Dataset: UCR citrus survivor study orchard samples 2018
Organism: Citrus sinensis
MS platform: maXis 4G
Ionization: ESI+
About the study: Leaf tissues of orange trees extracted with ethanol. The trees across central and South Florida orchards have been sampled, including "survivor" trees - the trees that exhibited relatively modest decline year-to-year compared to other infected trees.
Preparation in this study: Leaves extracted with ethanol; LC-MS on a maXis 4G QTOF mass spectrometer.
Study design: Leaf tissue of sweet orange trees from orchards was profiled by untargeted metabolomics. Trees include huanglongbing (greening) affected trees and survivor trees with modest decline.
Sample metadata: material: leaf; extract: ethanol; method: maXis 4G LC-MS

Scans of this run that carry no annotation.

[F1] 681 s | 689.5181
81.0669:1 121.1019:1 123.0409:1 135.1215:1 161.1342:2 173.1339:1 181.0840:1 189.0550:1 194.0947:1 212.1060:1 219.0122:1 229.0849:8 230.0929:2 245.0909:1 250.1582:1 311.1272:1 331.2226:1 335.1246:1 340.1147:1 349.1401:1 373.2327:1 381.2031:2 382.2057:1 403.1908:1 426.2550:1 485.4018:1 567.1939:1 650.4830:1 685.5084:1 686.0805:1 686.3536:1 686.4352:1 686.5135:4 687.4052:1 687.4828:2 689.5176:100

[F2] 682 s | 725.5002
81.0709:8 147.1143:10 182.0910:7 250.1602:20 259.0966:7 260.2362:23 335.1232:6 337.2566:7 349.1447:8 350.1481:7 375.2468:6 381.2112:8 396.1873:9 403.1831:16 404.1770:6 445.2717:7 467.3832:8 469.2722:20 483.3449:24 484.3545:7 495.3003:9 499.3110:8 546.4907:7 585.2761:6 597.4945:31 598.5010:12 599.5075:29 600.5211:8 681.5022:8 707.4814:49 708.4850:24 722.3304:14 723.3688:14 723.4515:6 723.4880:7 725.4988:100

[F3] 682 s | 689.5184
123.0398:1 123.0816:1 145.1016:1 147.1140:1 149.0957:1 175.1433:1 187.1046:1 229.0846:6 230.0925:1 255.0985:1 257.0747:1 273.1520:1 298.1166:1 313.1420:1 319.2560:1 336.2613:2 349.1438:2 361.2326:1 369.1551:1 371.2374:1 381.2035:1 382.2112:1 389.2198:1 403.1827:2 443.3570:1 555.1953:1 588.4147:1 662.2829:1 668.4971:2 685.5108:3 686.3578:3 686.4448:2 686.5070:9 687.3654:3 687.5012:5 689.5169:100

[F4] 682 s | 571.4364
81.0298:16 83.0845:20 93.0667:15 95.0860:31 105.0713:16 109.1000:16 119.0843:36 121.1015:27 123.0817:15 133.1023:15 137.1305:13 145.0982:17 149.0559:14 177.1619:20 187.1516:15 189.1577:16 201.1638:28 237.1108:15 241.0862:20 243.1743:13 243.2128:22 259.0956:17 265.0869:38 312.8172:13 313.1456:30 317.2470:48 318.2604:18 335.2576:40 345.2392:20 353.2173:17 365.1775:15 381.2059:89 568.2946:18 568.5601:15 569.3303:100 571.4365:61

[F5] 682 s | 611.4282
85.0646:9 170.0737:5 181.0937:4 229.0868:12 247.0946:5 257.0775:5 258.0803:4 259.1686:11 273.0780:4 286.1593:4 295.2448:4 328.1214:4 349.1397:11 350.1486:14 375.2462:17 377.2699:4 407.2380:5 420.1598:4 421.2708:7 473.2950:4 523.3437:6 543.2952:4 544.3089:4 591.2758:4 591.4857:4 593.3978:4 595.4679:5 608.2695:9 608.3769:4 608.4723:8 609.2769:5 609.3687:8 609.4160:9 609.4645:6 609.5096:6 611.4304:100

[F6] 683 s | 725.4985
83.0866:6 95.0868:8 121.1014:6 123.0416:7 123.1166:6 159.1191:9 161.1333:6 226.1258:6 229.0860:7 234.1291:8 235.1355:5 250.1555:12 251.0974:5 265.0868:8 334.1232:5 349.1440:7 381.2046:5 403.1906:15 437.0656:5 465.2448:6 469.2691:5 483.3459:36 484.3557:5 552.2709:6 597.4786:11 598.4935:11 599.5074:16 600.5057:14 681.5165:7 707.4926:35 708.4991:18 709.4944:6 722.3443:16 723.3362:6 723.4793:14 725.4955:100

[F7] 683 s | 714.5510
119.0840:5 166.0476:5 250.1545:6 250.2528:22 262.2517:100 263.2552:20 272.2628:9 280.2635:18 298.2725:12 313.1421:14 316.2870:5 339.1518:5 516.4744:35 517.4891:11 518.4918:10 519.4782:5 534.4889:90 535.4881:31 536.5015:28 537.5029:6 554.5153:62 555.5196:17 587.4711:6 587.5079:5 629.2170:7 644.2352:17 645.2489:13 646.2398:5 696.4714:5 696.5402:95 697.5464:50 698.5573:9 711.4451:5 711.5078:12 712.4637:6 712.5337:5

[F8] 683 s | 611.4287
107.0833:9 149.0505:5 153.0938:8 162.1408:7 163.1498:8 201.1609:5 217.1564:8 229.0849:17 233.0509:6 257.0795:7 259.1685:7 275.1354:5 286.0536:7 300.0962:7 313.1347:8 319.1519:5 341.1214:5 349.1428:11 350.1426:35 355.0667:6 373.2291:6 375.2430:29 376.2467:10 381.2081:10 475.3071:6 521.3233:6 523.3419:5 591.3234:7 608.2628:6 608.3069:6 608.4158:6 609.3246:8 609.4053:11 609.4540:8 609.4985:11 611.4302:100

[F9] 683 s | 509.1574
105.0707:6 127.0385:6 131.0610:7 135.1186:5 158.1060:5 161.1369:5 182.0993:5 189.0490:6 213.0537:5 215.9921:5 222.1246:5 228.0396:7 235.1337:6 239.0614:5 240.1623:5 251.0708:43 258.0704:5 259.1674:6 261.2539:5 265.0844:9 266.0838:9 269.0726:11 279.1534:7 281.0788:100 282.0824:26 282.1563:5 283.0946:6 283.1131:7 291.2268:6 299.0028:5 299.0881:26 327.1404:5 381.1950:5 507.1787:43 507.2711:9 507.3834:14

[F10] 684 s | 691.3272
93.0728:8 134.0595:19 215.0354:8 218.1183:17 228.0714:8 243.0628:13 255.0591:9 295.0980:8 297.1122:16 311.1228:11 312.1388:11 313.1487:13 349.1363:9 351.1502:9 365.1693:11 373.2345:14 380.1999:8 381.2020:10 487.1476:22 499.1380:8 539.1740:18 554.2025:32 555.2040:45 567.1941:8 568.2112:12 607.2303:14 622.2487:22 623.2629:100 624.2714:27 625.2745:12 635.2657:21 636.2663:11 688.3883:17 689.3864:14 689.5193:26 691.3281:24

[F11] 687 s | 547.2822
83.0851:4 121.0992:4 129.0513:3 133.0987:8 145.0990:3 147.0462:6 175.1475:4 176.1109:4 235.1647:4 237.1095:7 253.0996:4 253.1367:4 258.0898:4 293.1410:4 295.1172:4 307.1078:6 307.2361:3 311.1302:5 325.1449:4 327.1618:5 335.0591:4 403.1898:50 404.1892:4 404.2104:5 408.1965:7 436.1167:3 449.2412:3 459.2530:4 462.2346:4 487.3124:3 530.2781:3 545.2209:4 545.2634:5 545.3423:5 545.4523:3 547.2803:100

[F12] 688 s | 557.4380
81.0692:1 95.0841:2 121.0230:1 161.1283:3 163.1504:1 166.0498:2 174.1034:1 221.1115:2 234.1111:1 239.0768:1 245.0758:2 256.1191:1 271.0897:1 276.0978:2 283.0929:1 298.1436:1 310.1037:2 313.1442:2 325.1306:1 327.1545:2 328.1667:2 337.1469:1 338.0997:1 354.2623:2 366.1544:1 377.2645:4 381.2050:9 382.2063:1 396.2495:4 487.1729:2 547.7596:1 554.2028:1 555.2246:2 555.2819:3 555.4061:2 557.4382:100

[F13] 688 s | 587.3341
81.0302:2 123.0443:3 147.1151:2 165.1396:2 168.0914:2 181.0972:2 197.1128:2 219.1010:2 229.0848:2 238.1719:2 239.0641:3 247.1317:2 258.0962:2 259.0962:4 265.0324:2 271.0966:3 274.9818:2 283.1086:2 289.1589:2 327.1579:14 328.1536:7 329.1629:2 349.1410:3 367.1674:2 385.1602:3 403.1895:3 426.2327:2 436.4039:2 523.3043:3 529.4573:2 548.2767:3 584.3936:4 584.4391:4 585.3768:2 585.4521:5 587.3345:100

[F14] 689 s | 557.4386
81.0714:7 95.0509:4 107.0812:4 121.0989:4 123.0422:8 149.0938:7 150.0986:6 163.1426:4 166.0486:13 173.0968:9 175.1467:6 229.0841:4 255.0598:4 276.0975:5 297.1481:6 313.1501:4 327.1582:10 335.1281:5 338.0995:4 351.1603:5 354.2577:6 371.2195:11 372.2241:6 377.2697:16 381.2068:22 396.2566:33 487.1756:4 501.2762:4 539.3110:14 539.3859:5 539.4803:4 554.2144:9 555.2244:5 555.2773:12 555.3931:7 557.4370:100

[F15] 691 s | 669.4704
111.1025:3 117.0929:3 131.0892:3 163.0724:4 189.0611:3 199.1487:3 202.1258:3 243.1704:4 250.1653:5 254.0548:3 272.0523:10 291.1583:5 299.1203:3 313.1337:4 317.2122:3 323.1357:3 333.2030:20 335.1280:5 336.1224:4 343.1603:3 345.2455:9 353.2013:3 381.2079:3 383.1599:3 389.2283:5 390.2299:3 439.3207:3 611.4304:4 625.3794:3 655.5258:3 666.6714:3 667.2919:3 667.3533:20 667.4492:3 667.5582:3 669.4710:100

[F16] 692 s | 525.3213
95.0857:1 107.0873:1 123.0443:1 134.0353:1 155.0079:1 167.1793:1 187.0383:1 203.0743:2 208.0725:1 210.1248:1 214.1310:1 228.0469:1 229.0447:2 245.0781:2 251.1448:2 265.0834:4 280.9909:1 281.0958:1 310.3150:1 321.0268:1 347.1871:1 387.2034:1 389.2101:1 421.2983:1 451.8268:1 455.3568:1 485.3913:1 486.3680:1 497.3232:1 522.4078:1 522.6001:4 523.2886:3 523.3898:5 523.5754:1 523.7831:1 525.3227:100

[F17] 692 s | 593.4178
79.0550:3 119.0842:3 183.0637:3 195.1246:4 205.0988:3 221.0914:4 227.0673:3 233.0828:4 235.1269:5 259.0946:11 261.1458:3 265.0934:5 271.1115:3 273.1846:4 287.0917:3 295.1411:4 307.1379:5 313.1469:3 324.0669:3 345.2346:5 352.1078:3 373.2367:37 374.2348:8 375.2444:19 379.2064:5 389.2245:12 403.1950:6 447.2180:3 461.2395:4 498.1786:4 539.3094:3 590.4703:6 591.2975:3 591.4118:12 591.4557:9 593.4206:100

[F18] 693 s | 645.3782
215.0322:4 245.0806:3 257.0797:18 258.0816:5 259.0958:3 271.0939:9 313.1436:100 314.1462:18 645.3791:7

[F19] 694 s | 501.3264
107.0868:3 121.1022:4 194.0961:4 220.1091:10 221.1211:3 229.0845:5 234.1270:11 235.1337:8 236.1392:2 250.1592:100 251.1617:12 259.1005:4 295.1573:3 337.2584:3 443.3245:5 498.2567:4 499.3745:2

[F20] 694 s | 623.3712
259.0997:3 403.1872:100 404.1913:21 405.1912:5 621.3127:8 623.3706:76

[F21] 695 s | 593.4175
123.0419:2 133.0985:3 137.1297:2 171.0376:2 173.1337:2 181.0825:2 195.0965:2 203.0250:2 227.0683:2 237.1166:2 255.0970:2 271.1206:2 287.1745:2 291.2069:4 306.0421:2 335.2046:2 340.3434:2 345.2438:8 349.1481:5 361.0908:2 371.2246:2 373.2333:17 374.2337:8 375.2475:7 376.2579:2 389.2268:17 391.2482:2 393.2599:3 404.1406:2 479.1764:2 493.3928:2 590.4699:2 591.3130:2 591.4017:3 591.4478:2 593.4163:100

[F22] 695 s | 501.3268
107.0826:9 133.0719:8 140.9872:9 149.0942:10 155.0121:9 175.0407:12 179.0807:13 189.0536:16 191.8958:10 195.1032:10 204.0886:8 211.0734:11 220.1146:10 221.1294:11 229.0858:70 230.0882:12 234.1263:32 235.1390:33 236.1397:10 250.1573:100 251.1625:30 258.0740:8 259.0807:10 260.0909:11 265.1141:8 296.1730:8 299.0838:8 307.1277:8 309.1302:11 379.2688:9 443.3232:21 471.3071:15 486.4082:8 498.2441:10 499.2196:10 499.2685:13

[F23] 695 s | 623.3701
403.1883:61 404.1896:16 405.1965:3 621.2994:1 621.3439:2 623.3707:100

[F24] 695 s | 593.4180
95.0471:2 109.0253:1 110.0802:1 119.0802:1 121.0299:3 123.1153:4 170.0721:1 173.0885:2 194.1070:2 237.0698:1 247.1275:2 293.2104:2 309.0629:1 327.2199:2 329.2466:2 345.2423:4 349.1395:3 356.1298:2 373.2353:20 374.2572:3 375.2471:6 376.2616:1 387.1740:1 388.7224:1 389.2305:8 390.2279:3 393.2722:2 419.2206:1 482.7408:1 549.3245:2 553.2754:2 590.4317:1 591.2539:3 591.4032:12 591.4537:1 593.4175:100

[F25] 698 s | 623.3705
132.0416:7 133.9977:7 147.0768:7 148.1162:7 161.1329:6 179.0571:6 203.1856:7 221.1292:6 224.1483:6 226.1703:7 233.1167:6 233.1916:9 291.1655:7 309.9470:6 333.2180:7 337.0678:6 356.1242:6 381.2125:9 396.2420:12 403.1928:33 404.1930:19 405.1944:6 429.0918:7 460.2746:6 477.9939:7 522.3765:8 536.3200:9 552.2795:10 581.3228:23 582.3189:8 620.2755:13 620.4513:7 620.5411:7 621.3112:27 621.3526:26 623.3688:100

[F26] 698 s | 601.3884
113.0627:6 115.0744:6 121.0266:12 123.0778:6 166.0525:10 203.1874:6 243.1697:10 249.1035:6 257.0801:11 263.1178:5 269.1169:5 273.0669:6 295.2189:5 310.1248:5 313.1416:9 325.1435:14 338.0996:8 339.1635:8 352.1681:6 353.2083:13 381.2044:100 382.2102:15 382.2602:6 383.2132:12 440.2435:26 441.2523:10 442.2614:11 469.7466:5 597.4513:5 598.3263:7 598.4764:8 599.2679:9 599.3215:8 599.3745:10 599.4759:9 601.3879:32

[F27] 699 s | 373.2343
116.0713:7 119.0840:10 121.0302:7 129.0526:12 145.0970:8 151.0604:8 151.8525:7 155.0820:4 162.9008:8 183.0710:6 201.0523:8 213.0514:9 221.1552:7 243.1016:8 284.2683:4 312.3407:9 317.2150:5 330.2425:5 338.0807:8 356.0716:4 373.2319:100

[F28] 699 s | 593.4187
79.0542:6 123.0395:8 145.0979:7 147.1140:5 149.1340:6 161.1336:5 169.0561:5 185.1317:8 194.1079:6 198.1283:5 203.0533:6 219.0916:8 259.0890:8 259.1144:6 311.2871:5 337.2074:6 339.1568:6 349.1419:18 351.1251:9 373.2325:33 374.2271:9 375.0978:6 375.2552:14 377.2724:8 389.2310:27 390.2402:12 448.2133:5 460.2188:7 533.2519:7 557.4637:6 590.4139:16 591.2718:100 591.3630:10 591.3972:14 591.4337:15 593.4220:57

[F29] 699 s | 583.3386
107.0840:1 119.0889:1 121.0236:1 175.1262:1 196.1074:2 197.0853:1 204.0493:1 215.0340:1 234.1315:1 235.1299:1 251.1639:1 259.0918:2 265.0820:28 266.0894:3 269.0571:1 297.1211:1 318.2096:1 327.1568:7 341.2422:1 349.1495:1 387.7433:2 403.1882:2 443.1640:1 494.2477:2 495.2430:3 496.2592:1 498.2228:1 512.2469:6 513.2573:3 515.2591:1 564.5740:1 580.4567:1 581.2694:1 581.3226:10 581.4139:3 583.3400:100

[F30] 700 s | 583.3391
251.1285:1 259.0979:1 265.0829:14 266.0828:1 267.0850:1 327.1581:3 328.1595:1 369.2080:1 401.1701:1 494.2360:1 495.2418:1 512.2495:2 513.2589:3 514.2596:1 580.4095:1 581.3234:9 581.4101:2 583.3380:100

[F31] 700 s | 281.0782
97.0610:6 97.0981:7 111.0814:9 113.0701:3 116.0813:4 125.0963:5 128.9686:5 133.0997:6 149.1349:5 169.0872:5 179.0664:4 179.1057:3 191.1065:4 192.9784:7 209.0740:5 221.1069:3 232.1096:7 239.0906:5 247.2347:13 248.2453:4 253.0780:8 281.0776:100

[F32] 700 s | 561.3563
175.0365:6 177.0524:14 189.0536:13 195.1142:9 203.0365:7 223.1110:8 236.0806:6 251.1010:10 255.0971:12 259.0947:7 267.0974:11 277.0852:8 279.0992:54 280.1019:14 293.1175:7 305.1182:19 306.1219:6 317.1161:9 319.1302:8 321.1095:21 333.1118:15 334.1137:9 335.1266:7 345.1436:8 357.1463:16 381.2009:12 382.2036:8 482.2954:8 525.3318:8 526.3385:8 543.3489:100 544.3497:47 545.3560:9 559.3978:7 559.5124:6 561.3582:18

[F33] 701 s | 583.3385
265.0837:15 266.0852:3 327.1571:1 494.2419:1 495.2512:1 512.2507:2 513.2602:1 514.2571:1 545.3534:1 581.3221:4 581.4097:1 583.3388:100

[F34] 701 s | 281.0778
95.0833:7 97.0978:9 125.1282:9 156.1459:10 163.1486:9 177.1622:8 181.1100:7 229.0864:6 237.1141:7 240.2277:4 258.8935:7 263.1744:3 265.2530:9 267.1125:6 270.2736:3 281.0779:100

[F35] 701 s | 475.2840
135.1161:2 159.0424:3 159.1175:4 163.1451:4 215.0325:5 215.0653:3 216.0391:2 229.0505:2 229.0902:3 245.0784:5 251.0659:6 257.0796:10 260.0999:2 271.0948:8 285.1680:2 299.1240:2 313.1430:100 314.1447:21 315.1473:2 382.0782:2 432.4039:2 473.2651:5

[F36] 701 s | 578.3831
109.1010:3 189.0571:5 203.0347:7 232.0841:4 251.1057:10 264.0768:4 265.0846:100 267.0998:10 268.1039:4 277.0835:5 279.0984:19 280.1036:7 289.0791:5 305.1155:9 306.1189:6 319.1326:11 321.1153:5 333.1123:5 338.0551:3 349.1402:44 350.1418:8 357.1525:3 371.1610:4 372.1665:3 494.2379:6 495.2465:10 512.2507:17 513.2577:23 525.3402:4 543.3456:51 544.3513:27 545.3469:7 561.3466:4 561.3705:4 562.3574:4 575.4488:5

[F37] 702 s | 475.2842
81.0689:2 215.0324:3 217.0502:2 229.0493:3 243.1007:3 251.0655:2 257.0815:16 259.0977:4 271.0951:13 272.1000:3 313.1440:100 314.1470:19 315.1504:6 475.2783:2

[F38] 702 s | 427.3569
90.9754:22 97.1007:15 121.0268:26 145.0977:19 147.0437:16 147.1120:15 155.0863:16 161.0545:15 161.1341:27 169.0891:15 174.9855:17 177.1013:20 179.1017:15 189.1388:15 217.1634:23 233.1121:17 238.1156:15 243.0713:28 245.2242:17 249.1798:21 253.0439:15 271.1993:25 272.2126:18 283.1143:14 295.1450:26 308.2450:16 312.2216:15 325.2082:16 325.2578:27 337.1637:15 371.1983:17 413.3477:17 425.1310:37 425.2159:49 425.3086:28 427.3570:100

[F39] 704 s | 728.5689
81.0707:3 83.0824:3 97.1020:3 119.0842:4 123.0419:3 133.1010:4 149.1282:3 150.0893:3 247.2403:4 250.1574:3 257.0787:3 259.2390:5 263.2354:3 264.2697:11 272.2547:3 276.2677:100 277.2725:20 294.2808:16 518.4943:4 530.4973:15 531.4986:8 532.5092:4 548.5078:38 549.5034:16 550.5028:5 566.5200:3 568.5408:3 598.4926:3 599.5054:10 600.5161:7 601.5276:4 685.4282:4 710.5567:51 711.5563:25 712.5645:9 725.3701:3

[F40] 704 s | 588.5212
90.0535:7 109.0665:7 203.0371:10 217.1875:6 228.0753:7 243.0965:7 259.0984:8 264.2684:33 264.3258:7 265.0832:26 266.0818:9 270.2788:12 282.2839:45 283.1266:6 283.2837:23 285.1116:7 300.2913:26 311.1251:6 319.0646:6 327.1602:41 340.1178:7 340.2857:9 349.1393:10 360.3384:6 374.2304:9 389.2326:15 534.4915:8 552.5000:23 552.5674:7 570.5113:48 571.5139:29 584.3397:13 585.3444:82 585.4655:8 586.3521:35 588.5216:100
